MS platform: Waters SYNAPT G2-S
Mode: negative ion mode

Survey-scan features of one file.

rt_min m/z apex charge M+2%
0.30 157.011 1.7e2 - -
0.43 134.061 1.6e2 - -
0.76 166.045 8.3e2 - -
0.85 115.004 1.6e3 - -
0.85 127.051 1.1e3 - -
0.85 141.019 1.0e3 - -
0.85 142.051 9.8e2 - -
0.85 119.035 6.8e2 - -
0.91 134.895 1.5e3 - -
0.91 224.971 1.2e3 - -
0.91 270.829 9.6e2 - -
0.91 254.856 7.6e2 - -
0.99 326.939 1.1e3 - -
0.99 168.890 8.2e2 - -
0.99 152.895 5.2e2 - -
1.04 199.942 1.2e3 - -
1.04 151.026 1.1e3 - -
1.04 228.940 1.0e3 - -
1.04 292.957 9.6e2 - -
1.04 289.936 5.7e2 - -
1.04 258.991 5.1e2 - -
1.04 463.103 4.8e2 - -
1.10 213.001 1.6e3 - -
1.10 408.999 1.4e3 - -
1.10 155.952 8.3e2 - -
1.10 280.989 7.7e2 - -
1.10 248.969 7.3e2 - -
1.10 270.959 6.1e2 - -
1.10 180.912 5.5e2 - -
1.10 370.906 5.1e2 - -
1.18 440.009 1.5e3 - -
1.18 245.093 4.3e2 - -
1.24 418.109 1.2e3 - -
1.24 291.016 1.1e3 - -
1.24 353.009 9.7e2 - -
1.24 284.088 5.0e2 - -
1.24 218.013 4.8e2 - -
1.24 324.988 3.2e2 - -
1.24 261.942 2.0e2 - -
1.32 140.047 1.3e3 - -
